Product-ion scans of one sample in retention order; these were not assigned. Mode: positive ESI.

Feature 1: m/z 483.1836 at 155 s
Mass	relative abundance
91.022	0.09
94.045	0.08
105.072	0.09
119.046	0.08
120.988	0.08
123.047	0.07
137.061	0.23
140.073	0.08
161.060	0.08
183.054	0.08
191.092	0.09
205.987	0.08
207.042	0.09
214.116	0.09
215.061	0.08
228.103	0.09
233.060	0.09
238.189	0.08
239.124	0.18
240.089	0.07
250.075	0.09
255.097	0.10
265.084	0.13
265.141	0.08
266.080	0.11
267.149	0.20
283.094	0.08
288.129	0.07
293.103	0.09
297.112	0.08
313.124	0.08
316.128	0.14
317.106	0.11
335.096	0.09
481.262	0.08
483.183	1.00

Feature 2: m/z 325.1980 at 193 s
Mass	relative abundance
95.048	0.08
97.068	0.14
105.063	0.08
108.945	0.07
109.068	0.13
115.054	0.14
123.082	0.11
124.085	0.07
128.061	0.12
135.119	0.07
137.060	0.27
141.052	0.07
149.098	0.10
151.100	0.07
153.091	0.07
157.072	0.07
162.114	0.11
163.102	0.07
163.178	0.07
167.065	0.10
170.992	0.10
171.120	0.08
174.063	0.10
176.119	0.07
181.050	0.15
183.100	0.13
184.028	0.09
205.118	0.11
205.167	0.09
218.027	0.09
219.161	0.08
220.090	0.12
245.123	0.07
255.176	0.07
323.184	0.14
325.198	1.00

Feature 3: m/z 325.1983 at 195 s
Mass	relative abundance
91.043	0.07
97.046	0.07
107.049	0.07
117.068	0.08
121.100	0.09
122.039	0.07
123.081	0.10
123.120	0.07
128.988	0.07
129.074	0.07
133.070	0.15
133.101	0.07
135.110	0.07
137.063	0.22
144.058	0.09
159.108	0.07
163.073	0.11
169.001	0.08
174.075	0.07
178.127	0.09
181.048	0.24
182.052	0.09
187.113	0.07
187.145	0.07
189.097	0.10
189.139	0.07
191.086	0.07
219.019	0.08
219.143	0.14
223.093	0.07
258.156	0.07
263.162	0.07
279.158	0.07
307.184	0.07
319.041	0.09
325.197	1.00

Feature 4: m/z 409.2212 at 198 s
Mass	relative abundance
107.049	0.08
116.060	0.08
121.103	0.17
123.047	0.09
124.090	0.08
147.120	0.10
149.064	0.08
151.115	0.09
152.106	0.08
159.121	0.08
173.093	0.09
175.113	0.11
177.143	0.09
178.133	0.08
181.010	0.08
183.065	0.10
183.141	0.08
187.113	0.09
193.089	0.10
193.137	0.08
205.124	0.08
211.071	0.08
217.067	0.08
234.955	0.08
247.090	0.08
251.128	0.08
257.047	0.08
258.082	0.09
307.146	0.09
329.205	0.08
335.183	0.12
347.108	0.08
389.190	0.13
391.195	0.13
407.204	1.00
409.220	0.27

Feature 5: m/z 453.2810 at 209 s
Mass	relative abundance
83.048	0.05
85.064	0.05
91.056	0.04
114.103	0.05
125.101	0.04
133.069	0.06
151.054	0.04
154.042	0.04
160.955	0.04
167.108	0.06
189.079	0.04
193.123	0.04
195.101	0.05
225.070	0.05
231.097	0.05
235.092	0.04
267.161	0.05
275.159	0.06
277.139	0.06
293.138	0.05
305.175	0.04
309.058	0.04
311.042	0.04
325.113	0.04
337.228	0.04
351.178	0.06
381.210	0.05
381.664	0.04
393.225	0.06
433.120	0.04
433.258	0.09
435.266	0.06
436.259	0.04
451.230	0.25
451.264	0.57
453.281	1.00

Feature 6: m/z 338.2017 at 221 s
Mass	relative abundance
97.066	0.58
109.093	0.62
121.105	0.60
122.070	0.60
128.065	0.54
135.079	1.00
135.118	0.77
137.054	0.69
144.970	0.60
149.056	0.87
151.112	0.81
156.094	0.40
163.070	0.46
163.099	0.50
170.085	0.71
175.075	0.54
181.082	0.67
185.089	0.67
201.122	0.60
219.108	0.58
229.076	0.58
233.157	0.62
234.113	0.58
251.130	0.60
256.170	0.60
278.176	0.60
291.161	0.42
319.192	0.38
336.186	0.46
338.205	0.77

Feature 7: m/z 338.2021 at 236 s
Mass	relative abundance
81.071	0.18
83.052	0.15
84.080	0.16
95.078	0.19
117.069	0.16
119.085	0.15
123.054	0.14
123.080	0.17
125.027	0.15
133.104	0.17
135.073	0.13
148.968	0.15
153.090	0.14
163.074	0.12
169.106	0.11
171.076	0.14
173.097	0.09
175.082	0.17
179.129	0.15
181.123	0.15
185.100	0.12
188.081	0.15
193.046	0.16
201.039	0.17
207.088	0.19
228.946	0.14
242.130	0.15
275.062	0.11
286.232	0.16
291.156	0.10
319.180	0.19
320.184	0.27
321.189	0.17
338.201	1.00

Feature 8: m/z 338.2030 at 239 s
Mass	relative abundance
81.069	0.48
83.054	0.38
93.066	0.37
105.072	0.54
107.089	0.27
125.092	0.32
135.081	0.67
156.096	0.28
163.077	0.34
176.143	0.28
180.092	0.32
181.087	0.20
186.104	0.29
187.080	0.35
249.115	0.22
249.149	0.30
251.105	0.29
263.111	0.31
293.112	0.46
305.172	0.23
319.188	0.42
338.203	1.00

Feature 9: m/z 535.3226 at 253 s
Mass	relative abundance
81.041	0.07
89.058	0.10
91.061	0.07
115.076	0.06
123.081	0.07
151.110	0.06
155.107	0.08
163.112	0.06
165.130	0.06
177.110	0.07
184.074	0.06
193.129	0.06
206.069	0.06
207.132	0.09
249.145	0.09
251.127	0.06
265.142	0.06
271.094	0.06
284.936	0.06
289.086	0.06
293.179	0.09
315.120	0.06
325.081	0.06
333.169	0.06
365.221	0.06
377.196	0.06
379.205	0.07
400.694	0.06
419.239	0.10
461.256	0.08
477.280	0.12
478.284	0.08
519.309	0.06
519.503	0.06
533.306	0.28
535.323	1.00

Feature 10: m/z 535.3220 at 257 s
Mass	relative abundance
105.069	0.06
123.040	0.06
126.101	0.10
139.108	0.05
151.046	0.06
162.076	0.05
166.132	0.05
178.065	0.08
181.047	0.08
211.148	0.07
212.091	0.06
233.112	0.08
235.127	0.06
249.143	0.06
253.152	0.06
261.110	0.07
267.158	0.06
275.109	0.06
279.163	0.06
309.170	0.09
317.167	0.05
331.199	0.07
335.180	0.08
379.208	0.10
401.214	0.07
417.220	0.06
419.282	0.06
420.234	0.06
421.218	0.06
477.286	0.06
478.279	0.08
479.283	0.06
517.309	0.06
532.291	0.08
533.301	0.26
535.321	1.00

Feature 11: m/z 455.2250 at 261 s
Mass	relative abundance
95.049	0.01
109.101	0.02
111.080	0.01
123.040	0.02
123.080	0.02
125.101	0.02
137.060	0.02
141.133	0.02
149.096	0.01
151.073	0.02
166.800	0.02
184.074	0.02
185.102	0.01
194.149	0.02
201.054	0.02
205.095	0.02
211.095	0.04
213.112	0.02
214.131	0.01
219.134	0.02
227.127	0.03
245.068	0.02
247.139	0.01
267.120	0.05
277.144	0.02
279.170	0.02
285.119	0.01
305.121	0.02
325.221	0.01
331.116	0.02
334.280	0.02
367.187	0.02
404.242	0.02
417.246	0.02
453.271	0.02
455.225	1.00

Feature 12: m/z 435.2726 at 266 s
Mass	relative abundance
80.022	0.08
97.066	0.07
97.103	0.08
107.087	0.12
113.063	0.08
120.083	0.08
123.042	0.07
125.101	0.12
151.066	0.08
153.092	0.10
165.055	0.08
165.099	0.10
181.112	0.08
184.096	0.08
187.109	0.07
189.111	0.09
202.113	0.10
203.128	0.12
204.007	0.07
207.145	0.08
211.111	0.08
218.141	0.08
227.127	0.42
233.111	0.11
239.130	0.08
245.137	0.19
277.174	0.07
291.195	0.10
298.176	0.08
301.185	0.07
331.220	0.08
335.206	0.08
416.250	0.11
433.215	0.22
433.254	0.37
435.268	1.00

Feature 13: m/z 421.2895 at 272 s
Mass	relative abundance
85.069	0.08
92.060	0.08
95.048	0.14
95.086	0.16
97.105	0.11
102.093	0.09
108.086	0.09
109.070	0.08
119.088	0.10
123.042	0.11
123.080	0.19
125.070	0.10
133.103	0.08
140.115	0.09
141.087	0.15
163.109	0.09
175.114	0.10
220.083	0.11
231.048	0.08
238.143	0.10
239.130	0.10
247.094	0.10
249.187	0.09
263.091	0.08
275.158	0.09
303.162	0.15
305.149	0.11
315.086	0.09
329.118	0.08
361.194	0.09
377.242	0.09
383.151	0.09
386.272	0.08
403.290	0.14
419.240	1.00
421.291	0.55

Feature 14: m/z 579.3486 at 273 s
Mass	relative abundance
107.084	0.10
111.077	0.10
113.061	0.15
123.089	0.10
133.099	0.15
151.110	0.20
154.091	0.16
157.085	0.15
161.097	0.11
177.114	0.12
181.083	0.12
184.071	0.09
207.102	0.10
207.135	0.12
223.127	0.12
227.122	0.12
267.156	0.13
269.150	0.10
287.090	0.15
307.187	0.13
337.194	0.13
339.177	0.12
345.147	0.09
355.203	0.11
363.214	0.12
367.214	0.12
407.168	0.12
421.252	0.23
425.220	0.09
437.251	0.14
438.259	0.13
461.288	0.10
463.266	0.25
465.265	0.10
577.330	0.39
579.349	1.00

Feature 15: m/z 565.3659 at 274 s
Mass	relative abundance
99.043	0.09
111.081	0.08
119.046	0.06
125.095	0.06
131.073	0.06
139.108	0.06
163.070	0.07
165.094	0.10
174.121	0.06
177.056	0.07
189.112	0.06
194.037	0.06
225.132	0.07
227.100	0.07
251.125	0.14
252.125	0.08
255.062	0.06
255.176	0.06
265.115	0.06
277.144	0.06
287.017	0.06
293.171	0.07
324.190	0.07
335.192	0.06
349.169	0.07
365.234	0.07
367.173	0.08
424.276	0.06
447.269	0.10
449.284	0.07
465.233	0.07
505.308	0.10
508.928	0.06
562.335	0.10
563.350	0.47
565.371	1.00

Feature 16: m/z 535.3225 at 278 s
Mass	relative abundance
123.067	0.09
125.096	0.17
125.150	0.10
135.082	0.13
157.067	0.10
171.103	0.09
187.080	0.14
189.109	0.09
211.088	0.09
217.081	0.10
218.089	0.09
227.134	0.14
231.123	0.11
259.164	0.14
279.157	0.13
284.187	0.09
291.158	0.11
309.167	0.11
317.191	0.10
333.200	0.14
335.181	0.23
351.212	0.17
363.207	0.11
393.224	0.19
417.235	0.09
419.239	0.23
421.257	0.11
433.263	0.12
459.272	0.13
461.247	0.09
475.257	0.16
477.282	0.29
478.286	0.12
533.308	0.47
533.385	0.12
535.321	1.00

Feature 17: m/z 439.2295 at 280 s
Mass	relative abundance
95.084	0.18
105.072	0.09
109.070	0.13
109.084	0.12
117.066	0.08
124.078	0.10
147.117	0.09
163.116	0.08
167.101	0.08
170.090	0.09
175.113	0.08
180.142	0.09
183.106	0.10
186.098	0.09
190.110	0.09
191.103	0.09
191.147	0.08
193.140	0.08
205.158	0.10
209.084	0.08
209.117	0.17
223.136	0.09
228.061	0.09
229.074	0.08
235.125	0.10
243.138	0.10
251.124	0.08
257.072	0.09
261.086	0.09
263.123	0.08
276.097	0.09
283.033	0.09
301.085	0.08
320.152	0.13
422.252	0.08
439.231	1.00

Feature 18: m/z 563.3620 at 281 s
Mass	relative abundance
91.052	0.10
111.079	0.06
123.041	0.06
155.107	0.07
163.074	0.08
177.057	0.12
177.120	0.06
193.120	0.08
201.046	0.06
205.090	0.06
219.100	0.08
221.084	0.07
227.124	0.07
233.154	0.07
239.176	0.08
241.179	0.06
284.193	0.07
293.141	0.06
293.173	0.10
295.103	0.06
309.127	0.06
323.140	0.06
331.115	0.07
337.198	0.07
372.145	0.07
390.247	0.06
421.247	0.07
447.273	0.09
461.282	0.06
489.281	0.06
503.289	0.06
505.305	0.07
545.297	0.07
560.336	0.07
561.339	0.36
563.367	1.00

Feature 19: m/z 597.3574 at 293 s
Mass	relative abundance
125.099	0.10
133.098	0.05
149.096	0.04
165.089	0.05
179.112	0.04
179.143	0.05
184.070	0.04
189.113	0.09
191.039	0.04
191.103	0.05
197.079	0.05
207.138	0.05
211.095	0.08
213.108	0.08
227.131	0.05
236.094	0.04
241.079	0.07
241.164	0.04
327.201	0.04
328.151	0.04
338.176	0.04
346.179	0.05
353.228	0.05
357.210	0.04
364.190	0.04
367.210	0.05
383.222	0.05
394.223	0.04
409.183	0.08
423.202	0.08
479.259	0.04
504.270	0.04
579.340	0.06
580.349	0.05
595.349	0.14
597.359	1.00

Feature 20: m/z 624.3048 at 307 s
Mass	relative abundance
123.042	0.03
125.099	0.03
142.937	0.03
153.093	0.03
159.075	0.02
171.101	0.03
189.115	0.02
203.149	0.02
209.079	0.07
211.094	0.03
213.114	0.02
227.131	0.02
230.242	0.03
247.928	0.02
289.944	0.03
323.116	0.02
329.955	0.02
331.948	0.03
352.945	0.02
393.968	0.04
413.975	0.02
415.971	0.03
435.197	0.08
437.169	0.02
437.212	0.05
438.218	0.03
455.990	0.04
475.991	0.05
477.990	0.08
478.989	0.02
540.003	0.13
558.017	0.03
602.043	0.02
621.386	0.04
622.028	1.00
624.310	0.08

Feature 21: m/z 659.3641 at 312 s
Mass	relative abundance
95.086	0.14
97.101	0.11
121.101	0.10
125.095	0.20
133.099	0.14
171.107	0.12
181.123	0.20
182.131	0.10
189.112	0.23
190.113	0.09
213.114	0.11
221.116	0.09
227.128	1.00
228.130	0.17
229.129	0.12
239.124	0.10
245.137	0.41
267.120	0.09
280.196	0.10
295.168	0.11
351.187	0.10
359.198	0.10
361.202	0.13
397.218	0.15
405.220	0.09
415.232	0.25
435.232	0.09
437.225	0.09
453.250	0.15
471.261	0.26
472.266	0.16
609.326	0.10
623.335	0.14
641.354	0.18
657.345	0.15
659.367	0.18

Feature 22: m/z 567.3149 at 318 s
Mass	relative abundance
97.099	0.09
107.086	0.16
109.068	0.09
109.100	0.14
119.085	0.13
135.077	0.16
147.081	0.10
149.096	0.14
153.090	0.11
155.076	0.09
155.104	0.11
161.091	0.11
167.104	0.10
179.081	0.11
189.115	0.12
197.137	0.11
198.081	0.11
199.097	0.10
227.124	0.09
264.129	0.09
265.160	0.11
280.158	0.12
295.189	0.14
346.218	0.11
359.165	0.12
367.256	0.10
379.186	0.09
382.223	0.13
405.240	0.09
407.203	0.14
437.261	0.13
489.340	0.10
511.254	0.11
564.367	0.12
565.348	0.14
567.315	1.00

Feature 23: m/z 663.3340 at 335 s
Mass	relative abundance
79.047	0.10
95.086	0.15
107.076	0.09
109.101	0.14
123.118	0.10
125.099	0.11
143.110	0.17
145.102	0.11
147.115	0.10
157.089	0.11
161.100	0.10
184.073	0.22
187.108	0.15
189.111	0.21
205.162	0.11
213.109	0.11
227.127	0.33
228.128	0.15
229.131	0.10
249.109	0.31
265.161	0.12
267.121	0.12
293.149	0.10
307.191	0.16
313.216	0.10
338.194	0.10
345.214	0.10
355.151	0.21
356.148	0.19
412.253	0.10
437.214	0.15
475.231	0.34
507.338	0.10
627.407	0.12
661.393	0.33
663.332	1.00

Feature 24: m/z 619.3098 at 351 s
Mass	relative abundance
99.018	0.02
109.063	0.02
125.099	0.02
142.941	0.03
185.108	0.02
189.110	0.03
205.115	0.02
209.116	0.03
213.111	0.03
227.128	0.06
228.132	0.03
265.147	0.04
267.154	0.04
274.932	0.02
291.944	0.02
319.201	0.03
351.958	0.02
357.125	0.02
361.227	0.02
393.233	0.02
393.978	0.05
397.222	0.02
415.234	0.03
415.976	0.02
447.239	0.02
455.987	0.02
475.993	0.03
477.989	0.08
499.359	0.12
500.334	0.02
500.364	0.03
539.349	0.02
540.005	0.07
558.023	0.06
617.362	0.03
619.308	1.00

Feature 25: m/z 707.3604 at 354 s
Mass	relative abundance
125.095	0.04
128.112	0.03
147.081	0.03
164.054	0.02
172.807	0.02
173.116	0.03
177.113	0.03
184.074	0.07
187.145	0.03
189.111	0.06
191.111	0.03
211.091	0.03
227.133	0.04
228.129	0.03
239.103	0.03
245.135	0.03
273.189	0.03
291.206	0.03
341.268	0.03
363.173	0.04
373.203	0.03
438.362	0.02
488.278	0.03
533.309	0.03
587.408	0.02
588.424	0.03
605.423	0.03
606.429	0.11
607.432	0.15
619.308	0.03
627.421	0.03
652.415	0.03
660.722	0.03
705.397	0.04
705.437	0.05
707.362	1.00

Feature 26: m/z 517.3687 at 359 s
Mass	relative abundance
97.074	0.04
104.108	0.16
111.077	0.03
121.100	0.05
133.088	0.05
135.118	0.04
147.120	0.03
151.117	0.04
153.099	0.03
155.109	0.03
163.113	0.04
163.149	0.04
166.137	0.03
184.072	1.00
185.080	0.06
185.121	0.03
189.178	0.03
205.076	0.03
209.117	0.03
213.109	0.03
226.114	0.03
227.125	0.04
228.127	0.08
327.225	0.04
337.280	0.05
357.228	0.04
362.205	0.04
369.233	0.05
404.250	0.04
429.265	0.03
468.797	0.04
469.300	0.05
498.303	0.04
502.326	0.05
515.365	0.05
517.368	0.14

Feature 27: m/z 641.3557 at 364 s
Mass	relative abundance
81.073	0.04
114.052	0.04
133.086	0.08
133.103	0.06
137.093	0.04
139.080	0.04
147.116	0.09
149.132	0.05
150.140	0.04
156.093	0.04
159.120	0.04
161.131	0.04
173.096	0.04
180.076	0.04
181.133	0.04
217.087	0.04
217.152	0.05
227.129	0.06
255.175	0.05
275.172	0.04
281.192	0.04
305.058	0.04
339.671	0.05
379.310	0.04
437.359	0.04
453.176	0.04
561.336	0.06
561.396	1.00
562.397	0.37
563.402	0.08
575.275	0.07
595.344	0.11
638.447	0.06
639.336	0.07
639.381	0.07
641.352	0.08

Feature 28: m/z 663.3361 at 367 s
Mass	relative abundance
89.064	0.01
105.068	0.01
125.000	0.01
133.086	0.01
143.106	0.01
149.102	0.01
150.099	0.01
165.043	0.03
171.116	0.01
177.165	0.01
184.073	0.02
187.109	0.01
201.094	0.02
227.127	0.02
231.134	0.01
243.170	0.01
259.137	0.01
261.184	0.01
283.260	0.01
295.203	0.01
323.203	0.01
385.227	0.02
397.218	0.01
459.369	0.01
467.230	0.01
543.385	0.03
544.385	0.01
561.398	0.03
562.398	0.02
563.400	0.01
564.411	0.01
583.370	0.02
597.331	0.01
607.395	0.01
661.385	0.01
663.336	1.00

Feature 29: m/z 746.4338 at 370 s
Mass	relative abundance
125.095	0.02
133.089	0.02
161.096	0.02
177.112	0.03
184.076	0.02
189.111	0.04
205.120	0.02
209.155	0.02
227.128	0.03
227.197	0.03
228.129	0.02
245.138	0.03
267.154	0.02
291.197	0.02
369.225	0.02
384.182	0.02
397.231	0.02
399.245	0.02
417.228	0.02
419.219	0.03
483.376	0.02
535.327	0.02
644.484	0.02
646.505	0.02
649.452	1.00
649.611	0.02
650.452	0.26
651.454	0.13
652.445	0.03
663.460	0.02
665.417	0.02
743.393	0.02
743.439	0.02
743.500	0.02
744.437	0.02
746.435	0.02

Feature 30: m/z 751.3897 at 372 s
Mass	relative abundance
83.075	0.07
89.061	0.09
91.056	0.06
95.085	0.06
102.071	0.06
106.073	0.06
127.114	0.06
147.112	0.08
151.110	0.05
153.094	0.07
179.102	0.06
184.072	0.10
193.121	0.06
202.183	0.07
225.163	0.05
228.205	0.06
262.117	0.05
281.136	0.05
291.199	0.08
301.206	0.06
311.306	0.05
355.093	0.07
373.161	0.08
435.242	0.06
435.326	0.08
437.220	0.07
487.227	0.06
549.357	0.06
593.348	0.05
649.447	0.06
650.443	0.06
651.455	0.15
690.384	0.05
748.422	0.10
749.441	0.25
751.391	1.00

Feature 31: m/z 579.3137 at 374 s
Mass	relative abundance
107.075	0.04
125.065	0.04
125.096	0.07
139.116	0.04
142.978	0.04
161.091	0.04
165.130	0.05
171.103	0.07
177.130	0.04
225.109	0.04
233.151	0.05
239.100	0.06
241.164	0.05
242.133	0.05
267.151	0.04
273.120	0.04
275.194	0.04
283.164	0.05
293.208	0.04
301.138	0.04
303.193	0.06
335.182	0.04
335.214	0.07
351.240	0.04
369.227	0.09
383.195	0.04
391.206	0.12
393.223	0.05
394.230	0.05
423.284	0.04
433.228	0.05
435.204	0.05
463.252	0.05
576.328	0.06
577.336	0.16
579.315	1.00

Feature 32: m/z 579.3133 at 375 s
Mass	relative abundance
97.103	0.07
105.066	0.08
109.104	0.07
125.095	0.18
137.056	0.08
171.094	0.07
173.137	0.07
175.112	0.09
189.112	0.10
205.095	0.07
209.084	0.07
211.092	0.13
228.115	0.07
236.174	0.07
237.157	0.07
255.225	0.07
260.157	0.07
323.198	0.07
334.236	0.07
343.267	0.07
353.196	0.08
364.255	0.07
368.203	0.07
371.241	0.09
391.209	0.18
392.222	0.08
394.227	0.08
437.258	0.09
451.273	0.07
475.226	0.08
517.345	0.08
576.328	0.08
576.398	0.08
577.337	0.18
577.379	0.08
579.312	1.00

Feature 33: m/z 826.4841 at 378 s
Mass	relative abundance
109.100	0.03
125.095	0.09
143.109	0.05
145.047	0.04
145.124	0.05
153.092	0.06
163.108	0.03
171.101	0.04
172.088	0.04
184.042	0.03
184.077	0.05
189.111	0.29
215.143	0.04
227.128	0.91
228.131	0.13
239.238	0.04
245.138	1.00
246.081	0.03
246.109	0.03
246.140	0.13
247.146	0.03
247.173	0.06
257.248	0.09
275.201	0.03
283.267	0.05
313.205	0.05
313.273	0.79
314.277	0.17
323.254	0.04
339.250	0.04
347.163	0.03
483.367	0.60
484.370	0.18
560.328	0.04
823.452	0.05
824.437	0.05

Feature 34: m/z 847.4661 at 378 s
Mass	relative abundance
121.065	0.02
125.099	0.02
133.088	0.03
184.072	0.03
187.115	0.02
195.102	0.02
227.126	0.08
228.129	0.02
245.137	0.04
245.167	0.02
246.140	0.06
279.193	0.02
283.176	0.02
283.264	0.03
303.131	0.03
313.272	0.04
314.277	0.04
315.285	0.03
347.094	0.03
415.925	0.02
417.262	0.03
429.181	0.02
431.249	0.02
484.369	0.02
485.369	0.02
591.230	0.06
592.230	0.03
659.355	0.05
660.359	0.02
663.398	0.02
685.416	0.05
802.533	0.02
833.505	0.02
843.526	0.02
845.518	0.05
847.464	1.00

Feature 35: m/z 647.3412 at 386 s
Mass	relative abundance
83.048	0.03
84.091	0.04
97.103	0.03
101.071	0.03
109.084	0.03
111.080	0.03
133.087	0.08
139.081	0.03
139.115	0.04
147.974	0.03
153.090	0.04
161.100	0.03
166.091	0.04
172.083	0.03
173.133	0.03
176.077	0.03
180.989	0.03
184.075	0.03
199.133	0.03
227.127	0.07
229.114	0.03
229.161	0.03
237.115	0.03
283.261	0.10
284.266	0.04
293.203	0.03
304.204	0.04
351.175	0.03
459.279	0.03
460.338	0.03
469.293	0.03
527.389	0.08
528.392	0.05
535.305	0.03
645.387	0.08
647.342	1.00

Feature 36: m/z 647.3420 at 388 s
Mass	relative abundance
89.061	0.04
102.071	0.05
108.088	0.04
119.085	0.06
135.086	0.05
139.120	0.04
151.073	0.06
153.055	0.05
167.103	0.06
184.070	0.04
187.077	0.07
194.118	0.06
195.115	0.05
201.143	0.05
215.140	0.04
223.135	0.06
229.163	0.06
241.189	0.06
243.125	0.06
248.157	0.04
253.140	0.05
261.191	0.05
265.143	0.05
279.170	0.06
283.264	0.05
307.192	0.07
311.292	0.04
330.160	0.04
350.239	0.04
453.293	0.04
491.280	0.05
527.391	0.09
644.423	0.07
645.386	0.06
645.652	0.05
647.342	1.00

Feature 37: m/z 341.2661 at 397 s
Mass	relative abundance
163.075	0.06
173.111	0.04
189.044	0.05
200.200	0.04
240.203	0.05
240.232	0.16
296.294	0.03
315.243	0.04
341.266	1.00

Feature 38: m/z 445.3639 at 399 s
Mass	relative abundance
85.100	0.02
89.055	0.02
95.084	0.02
105.072	0.02
121.099	0.02
124.122	0.02
125.096	0.02
133.090	0.02
135.115	0.02
147.119	0.02
151.099	0.02
153.091	0.02
171.117	0.02
175.110	0.02
175.150	0.01
187.147	0.02
190.129	0.02
217.203	0.01
236.148	0.02
237.113	0.02
250.158	0.02
266.132	0.02
276.225	0.02
330.788	0.02
355.204	0.02
358.228	0.02
369.294	0.06
400.275	0.02
443.124	0.01
443.212	0.01
443.331	1.00

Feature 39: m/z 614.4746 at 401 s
Mass	relative abundance
87.043	0.04
89.059	0.10
102.068	0.04
117.090	0.03
131.071	0.02
133.084	0.24
135.100	0.02
144.077	0.02
146.093	0.02
166.088	0.02
177.109	0.17
178.113	0.02
199.095	0.02
210.112	0.02
221.136	0.06
239.145	0.03
239.231	0.03
243.112	0.02
255.228	0.09
265.161	0.02
283.169	0.06
283.258	1.00
284.263	0.23
285.266	0.02
333.184	0.02
377.207	0.07
384.200	0.02
415.246	0.02
421.238	0.03
437.229	0.02
463.245	0.02
481.254	0.03
525.281	0.02
551.300	0.02
569.304	0.02
570.315	0.02

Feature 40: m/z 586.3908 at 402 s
Mass	relative abundance
89.059	0.08
102.072	0.03
117.088	0.03
133.084	0.28
151.089	0.03
155.097	0.03
166.849	0.03
177.111	0.11
188.825	0.03
210.114	0.03
221.134	0.08
227.126	0.07
239.151	0.04
245.134	0.04
252.091	0.03
255.227	0.29
256.232	0.14
265.158	0.04
282.189	0.05
283.173	0.04
283.259	1.00
284.230	0.03
284.260	0.20
285.267	0.04
286.275	0.03
287.143	0.03
288.142	0.04
290.092	0.04
311.293	0.04
377.213	0.06
393.207	0.05
402.294	0.03
406.202	0.03
419.238	0.05
468.275	0.03
551.295	0.04

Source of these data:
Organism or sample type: Homo sapiens
Instrument: maXis
Extract: methanol 100%
Time: lab visit
Side: Left
Method: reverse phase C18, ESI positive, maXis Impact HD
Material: hand skin swab
Treatment: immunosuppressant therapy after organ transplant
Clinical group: transplant recipients, chronic illness
Title: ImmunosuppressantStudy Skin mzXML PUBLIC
